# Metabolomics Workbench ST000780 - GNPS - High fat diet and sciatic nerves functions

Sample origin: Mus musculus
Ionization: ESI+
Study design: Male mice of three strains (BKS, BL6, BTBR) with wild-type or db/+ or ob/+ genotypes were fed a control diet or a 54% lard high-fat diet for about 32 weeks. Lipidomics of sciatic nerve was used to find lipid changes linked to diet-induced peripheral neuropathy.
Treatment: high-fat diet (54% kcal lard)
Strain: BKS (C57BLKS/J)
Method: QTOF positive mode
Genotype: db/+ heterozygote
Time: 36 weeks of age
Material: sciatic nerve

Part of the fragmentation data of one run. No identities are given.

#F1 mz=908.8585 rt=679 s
579.530 : 48
605.544 : 36
606.549 : 103
607.560 : 999
608.568 : 56
609.566 : 61
635.593 : 87
905.939 : 22
908.849 : 861

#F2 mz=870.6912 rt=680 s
184.074 : 354
263.239 : 37
571.471 : 129
573.485 : 999
573.559 : 119
575.500 : 169
597.486 : 92
599.500 : 610
601.518 : 73
685.607 : 100
835.710 : 30
853.721 : 361
868.012 : 30

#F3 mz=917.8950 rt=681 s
59.063 : 57
575.503 : 24
576.504 : 39
590.555 : 25
601.517 : 101
602.518 : 192
603.532 : 25
604.535 : 47
617.583 : 362
618.587 : 746
619.600 : 473
620.603 : 999
643.599 : 48
644.600 : 133
645.618 : 33
646.616 : 101
900.841 : 330

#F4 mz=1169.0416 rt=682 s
575.504 : 30
577.514 : 14
587.501 : 53
589.512 : 33
599.502 : 20
601.516 : 76
603.535 : 68
613.516 : 52
615.530 : 45
617.546 : 14
851.752 : 14
869.753 : 277
871.774 : 68
877.753 : 11
881.752 : 25
883.772 : 20
895.771 : 196
897.774 : 22
897.801 : 14
974.858 : 15
1152.038 : 10
1169.033 : 999

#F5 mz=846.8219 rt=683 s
184.073 : 62
263.236 : 34
547.469 : 434
547.541 : 346
549.484 : 334
549.556 : 707
561.563 : 30
573.486 : 588
573.558 : 434
575.500 : 999
575.572 : 187
577.514 : 35
601.516 : 271
603.528 : 40
661.608 : 357
788.609 : 56
829.719 : 147
844.051 : 22

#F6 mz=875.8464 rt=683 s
263.236 : 25
574.486 : 23
575.500 : 580
576.504 : 999
577.516 : 345
578.519 : 607
601.517 : 361
602.520 : 772
603.532 : 143
604.536 : 305
690.644 : 157
840.748 : 25
858.755 : 183
872.977 : 36

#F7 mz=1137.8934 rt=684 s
116.969 : 60
195.037 : 999
237.080 : 35
253.088 : 113
502.292 : 40
577.523 : 61
601.519 : 35
603.533 : 40
831.732 : 35
840.792 : 41
854.710 : 21
857.744 : 60
857.774 : 42
880.757 : 30
881.743 : 38
892.845 : 21
901.713 : 47
937.801 : 22
943.780 : 35
991.825 : 27
1120.985 : 29
1137.881 : 811

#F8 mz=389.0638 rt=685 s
116.968 : 286
134.978 : 43
195.036 : 999
371.053 : 175
389.064 : 56

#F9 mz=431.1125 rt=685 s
116.968 : 169
134.978 : 34
195.036 : 698
237.082 : 999
431.110 : 77

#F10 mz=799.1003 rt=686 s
217.017 : 577
393.038 : 31
411.045 : 999
587.063 : 41
605.072 : 310
799.101 : 136

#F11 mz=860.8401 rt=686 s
265.252 : 25
559.541 : 25
561.555 : 999
563.572 : 214
587.572 : 145
589.587 : 120
843.809 : 61
860.832 : 541

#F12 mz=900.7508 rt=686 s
263.236 : 27
265.250 : 24
339.289 : 25
599.497 : 53
600.502 : 25
601.514 : 999
602.522 : 42
603.529 : 647
865.759 : 32
883.769 : 210
897.904 : 22

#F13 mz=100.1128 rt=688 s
53.042 : 40
55.058 : 999
83.088 : 761
100.114 : 536

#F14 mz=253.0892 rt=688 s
59.063 : 461
88.938 : 26
114.952 : 27
116.968 : 782
134.978 : 64
152.989 : 27
195.036 : 999
253.088 : 97

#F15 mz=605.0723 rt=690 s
217.018 : 997
411.043 : 999
605.066 : 73

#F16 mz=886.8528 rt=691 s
184.072 : 33
559.538 : 22
561.559 : 30
587.501 : 42
587.572 : 535
589.514 : 47
589.588 : 706
599.498 : 15
601.514 : 62
869.824 : 116
886.850 : 999

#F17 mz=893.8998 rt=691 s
577.516 : 106
578.520 : 192
591.567 : 74
592.571 : 142
593.584 : 484
594.587 : 999
605.548 : 22
606.547 : 47
619.599 : 376
620.603 : 879
622.614 : 45
648.634 : 22
876.843 : 220

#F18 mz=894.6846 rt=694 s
575.498 : 27
575.572 : 12
577.516 : 30
578.518 : 32
579.523 : 42
592.568 : 18
593.580 : 87
594.585 : 180
595.588 : 207
597.484 : 19
601.518 : 24
603.539 : 13
607.560 : 21
619.604 : 37
620.599 : 152
621.605 : 177
623.613 : 10
689.640 : 16
711.623 : 52
835.613 : 96
877.844 : 63
894.687 : 999

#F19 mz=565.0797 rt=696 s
116.969 : 31
195.036 : 275
268.951 : 26
310.996 : 60
329.008 : 137
353.041 : 40
371.054 : 999
565.083 : 105

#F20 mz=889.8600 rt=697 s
59.063 : 396
562.551 : 53
576.504 : 96
579.530 : 53
588.499 : 50
589.514 : 485
589.586 : 424
590.521 : 999
590.591 : 957
591.530 : 212
591.597 : 70
592.540 : 312
601.517 : 172
602.519 : 396
603.529 : 177
604.535 : 476
704.660 : 146
872.742 : 48
872.792 : 126
872.845 : 76
879.731 : 155
879.766 : 52

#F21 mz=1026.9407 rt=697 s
100.113 : 13
195.035 : 105
196.040 : 9
245.222 : 6
391.388 : 7
545.459 : 6
573.481 : 8
599.505 : 42
601.514 : 75
671.602 : 11
673.642 : 16
727.655 : 67
729.673 : 148
755.682 : 23
832.583 : 6
880.672 : 6
883.771 : 15
967.840 : 10
968.883 : 18
1009.910 : 65
1023.541 : 7
1026.935 : 999

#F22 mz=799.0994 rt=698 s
217.018 : 571
393.037 : 34
411.045 : 999
587.062 : 38
605.071 : 329
799.102 : 168

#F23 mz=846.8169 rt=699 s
184.074 : 74
263.237 : 25
547.470 : 489
547.544 : 69
549.485 : 675
549.557 : 98
573.485 : 630
573.556 : 55
575.501 : 999
575.570 : 36
577.518 : 40
601.517 : 262
603.532 : 35
661.609 : 454
788.615 : 90
811.705 : 39
829.724 : 120

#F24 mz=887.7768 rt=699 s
59.062 : 33
184.072 : 36
185.076 : 8
549.487 : 8
562.556 : 9
575.494 : 12
587.500 : 34
587.562 : 50
588.498 : 46
588.577 : 88
589.516 : 36
589.584 : 51
590.515 : 50
590.590 : 101
600.492 : 10
600.516 : 8
601.517 : 27
602.520 : 71
827.472 : 12
870.750 : 29
870.819 : 42
887.778 : 999

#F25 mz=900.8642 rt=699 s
263.236 : 22
265.252 : 21
339.288 : 23
599.501 : 41
600.503 : 27
601.515 : 999
602.519 : 37
603.530 : 615
865.754 : 30
883.769 : 201

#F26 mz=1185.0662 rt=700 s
575.503 : 11
577.519 : 23
601.516 : 90
602.523 : 8
603.532 : 226
604.541 : 10
605.546 : 91
629.551 : 11
631.568 : 15
857.748 : 11
883.767 : 73
883.825 : 6
884.776 : 18
885.782 : 278
887.797 : 33
911.799 : 45
973.071 : 6
1168.034 : 49
1168.091 : 9
1181.241 : 8
1185.062 : 999

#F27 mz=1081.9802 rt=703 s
59.064 : 36
116.968 : 17
195.036 : 307
196.039 : 31
237.085 : 20
253.089 : 10
845.670 : 9
867.788 : 7
879.727 : 8
880.742 : 6
886.714 : 7
887.725 : 34
907.757 : 14
996.883 : 6
1081.975 : 999

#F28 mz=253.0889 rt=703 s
59.064 : 479
88.938 : 31
114.953 : 25
116.969 : 822
134.979 : 62
152.989 : 34
193.004 : 21
195.037 : 999
253.091 : 93

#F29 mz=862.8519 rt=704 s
533.527 : 61
535.541 : 34
547.543 : 18
561.559 : 168
563.494 : 41
563.573 : 871
575.500 : 24
577.515 : 30
589.513 : 32
589.588 : 558
591.604 : 194
603.528 : 19
845.828 : 29
862.851 : 999

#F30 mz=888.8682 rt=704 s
533.529 : 21
561.556 : 61
587.573 : 35
589.509 : 36
589.589 : 999
591.533 : 41
591.601 : 102
601.518 : 44
603.534 : 50
615.603 : 32
617.618 : 118
703.657 : 20
871.844 : 42
888.864 : 877

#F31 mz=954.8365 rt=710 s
100.114 : 117
184.074 : 123
603.545 : 42
647.628 : 62
647.649 : 39
655.558 : 24
657.605 : 24
760.578 : 999
835.624 : 31
869.742 : 22
894.675 : 115
896.637 : 22
896.690 : 112

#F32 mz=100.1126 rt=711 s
53.041 : 38
55.057 : 999
83.088 : 690
100.114 : 523

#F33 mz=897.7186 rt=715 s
184.074 : 35
207.998 : 209
577.513 : 148
597.485 : 103
598.488 : 199
599.499 : 478
600.503 : 999
601.521 : 138
602.521 : 230
603.531 : 130
690.642 : 146
712.623 : 102
810.597 : 65
837.695 : 49
839.672 : 53
862.734 : 52
880.740 : 505

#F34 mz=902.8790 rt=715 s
265.253 : 22
601.516 : 129
602.520 : 89
603.531 : 999
604.536 : 43
605.544 : 139
885.783 : 83

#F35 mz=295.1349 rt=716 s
116.969 : 608
134.978 : 67
152.989 : 25
195.036 : 999
196.041 : 28
237.083 : 994
295.137 : 37

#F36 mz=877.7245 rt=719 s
575.502 : 35
576.502 : 79
577.515 : 568
578.519 : 999
579.523 : 30
580.532 : 40
603.530 : 309
604.534 : 650
606.548 : 26
860.770 : 51

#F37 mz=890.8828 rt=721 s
59.063 : 40
533.527 : 38
535.541 : 29
547.544 : 59
561.559 : 122
563.577 : 55
575.572 : 45
577.516 : 43
589.515 : 38
589.590 : 162
590.522 : 37
591.530 : 190
591.602 : 616
593.545 : 33
603.531 : 179
603.605 : 46
605.543 : 44
605.621 : 40
617.548 : 35
617.622 : 192
619.635 : 166
890.878 : 999

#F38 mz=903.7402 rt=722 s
601.513 : 51
602.518 : 100
603.531 : 565
604.535 : 999
605.542 : 57
606.547 : 82
886.783 : 75

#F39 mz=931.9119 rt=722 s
59.063 : 101
100.114 : 74
184.074 : 66
601.522 : 37
602.502 : 38
603.532 : 335
604.534 : 621
605.549 : 48
606.549 : 41
629.554 : 40
630.540 : 51
631.561 : 487
632.565 : 999
633.578 : 50
634.584 : 91
649.510 : 36
873.708 : 625
914.801 : 36
914.825 : 68

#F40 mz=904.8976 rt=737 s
561.559 : 21
577.516 : 29
602.519 : 32
603.531 : 496
604.535 : 407
605.544 : 999
605.618 : 22
606.549 : 29
607.555 : 40
631.562 : 34
887.793 : 53

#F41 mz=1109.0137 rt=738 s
599.500 : 148
809.735 : 32
811.748 : 282
813.762 : 30
872.702 : 7
1073.977 : 8
1091.986 : 110
1105.425 : 6
1109.014 : 999

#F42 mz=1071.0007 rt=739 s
547.469 : 12
575.500 : 158
577.514 : 6
603.531 : 101
769.701 : 8
771.717 : 261
773.732 : 107
797.733 : 124
799.748 : 101
825.767 : 8
1053.966 : 42
1067.554 : 8
1070.996 : 999

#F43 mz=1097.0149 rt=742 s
263.237 : 6
461.470 : 6
535.506 : 6
573.484 : 30
575.502 : 7
601.516 : 236
603.531 : 8
797.733 : 281
799.748 : 255
825.764 : 42
1061.974 : 11
1079.985 : 87
1093.486 : 11
1097.009 : 999

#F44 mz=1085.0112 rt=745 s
575.501 : 24
603.531 : 164
785.734 : 377
787.747 : 20
799.747 : 12
811.747 : 10
813.763 : 25
1067.984 : 27
1085.013 : 999

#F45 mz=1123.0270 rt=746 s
599.501 : 131
601.515 : 31
823.748 : 55
825.764 : 267
827.777 : 14
1087.994 : 8
1106.002 : 124
1119.420 : 7
1123.028 : 999

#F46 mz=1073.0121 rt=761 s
549.485 : 49
577.515 : 195
603.531 : 17
605.545 : 9
771.716 : 13
773.732 : 245
799.748 : 254
801.763 : 34
827.780 : 30
878.723 : 9
1055.986 : 20
1069.565 : 7
1073.012 : 999

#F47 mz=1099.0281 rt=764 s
575.500 : 115
603.532 : 176
797.734 : 13
799.749 : 359
801.764 : 73
825.764 : 86
827.780 : 79
1082.002 : 43
1095.499 : 11
1099.026 : 999

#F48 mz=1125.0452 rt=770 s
489.501 : 7
573.486 : 8
601.517 : 229
603.532 : 9
825.765 : 276
827.781 : 238
853.798 : 12
1090.011 : 9
1108.019 : 83
1121.432 : 11
1125.043 : 999

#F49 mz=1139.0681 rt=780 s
601.516 : 146
615.531 : 6
629.548 : 8
811.748 : 5
825.761 : 7
839.779 : 197
841.794 : 169
1122.035 : 47
1139.061 : 999

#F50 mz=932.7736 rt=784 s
59.064 : 19
100.114 : 79
101.117 : 16
184.074 : 21
575.487 : 24
577.516 : 20
601.519 : 35
603.529 : 158
604.521 : 42
604.540 : 99
605.541 : 164
631.562 : 180
632.567 : 141
633.571 : 393
633.619 : 17
635.591 : 47
659.582 : 46
845.588 : 19
857.736 : 28
874.717 : 201
915.825 : 98
932.776 : 999

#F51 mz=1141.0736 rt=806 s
603.531 : 167
617.546 : 10
813.765 : 9
827.780 : 9
841.795 : 391
843.807 : 9
1124.049 : 25
1141.076 : 999

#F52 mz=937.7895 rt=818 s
59.063 : 130
852.700 : 140
855.733 : 999
874.628 : 60
877.614 : 52
877.722 : 134
879.735 : 699
893.710 : 39

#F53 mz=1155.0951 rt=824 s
603.531 : 184
631.563 : 9
827.780 : 10
855.810 : 394
857.825 : 8
1138.062 : 24
1155.091 : 999

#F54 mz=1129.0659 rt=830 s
549.484 : 6
577.517 : 108
603.532 : 30
605.548 : 42
827.781 : 53
829.792 : 251
855.812 : 146
857.829 : 7
883.843 : 5
1112.049 : 13
1129.077 : 999

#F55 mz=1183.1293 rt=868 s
575.502 : 13
603.532 : 144
855.814 : 8
881.823 : 9
883.836 : 402
885.857 : 12
911.873 : 9
1166.096 : 22
1183.121 : 999

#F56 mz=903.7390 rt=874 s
601.519 : 41
602.522 : 78
603.533 : 508
604.536 : 999
605.544 : 40
606.551 : 60
718.679 : 21
886.791 : 54

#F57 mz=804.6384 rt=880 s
619.558 : 21
689.639 : 999
787.614 : 28
804.642 : 269

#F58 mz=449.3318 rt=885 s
59.063 : 824
116.971 : 49
195.036 : 262
196.041 : 40
197.040 : 34
217.019 : 26
232.986 : 31
237.085 : 27
239.001 : 52
253.091 : 29
255.093 : 57
272.976 : 52
284.902 : 26
361.031 : 54
368.341 : 117
386.350 : 53
388.923 : 39
388.963 : 58
389.054 : 43
389.257 : 21
414.333 : 33
449.338 : 999

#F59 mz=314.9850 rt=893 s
59.063 : 100
62.983 : 47
98.977 : 92
116.967 : 60
125.936 : 49
128.953 : 70
134.988 : 43
149.055 : 45
159.034 : 78
194.959 : 78
195.046 : 35
219.095 : 55
227.025 : 158
232.929 : 47
232.990 : 212
242.191 : 48
254.983 : 237
255.011 : 89
255.045 : 99
256.960 : 139
280.233 : 52
314.986 : 999

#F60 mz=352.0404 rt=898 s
59.063 : 26
116.970 : 21
146.873 : 166
148.889 : 225
190.936 : 21
195.037 : 73
232.918 : 47
232.982 : 999
237.082 : 32
250.994 : 133
292.015 : 82
293.002 : 649
311.014 : 83
335.285 : 31
352.042 : 151

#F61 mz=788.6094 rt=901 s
184.073 : 173
603.531 : 155
690.646 : 6
786.074 : 5
788.612 : 999

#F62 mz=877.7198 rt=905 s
575.499 : 31
576.505 : 58
577.516 : 533
578.519 : 999
579.526 : 28
580.529 : 32
603.530 : 289
604.535 : 614
606.546 : 26
692.650 : 67
860.776 : 40
877.714 : 681

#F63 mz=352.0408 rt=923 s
59.063 : 39
116.968 : 29
146.873 : 189
148.889 : 281
195.035 : 77
231.947 : 20
232.921 : 35
232.983 : 999
237.084 : 25
250.994 : 153
291.955 : 21
292.019 : 102
293.004 : 765
310.981 : 22
311.013 : 86
352.041 : 210
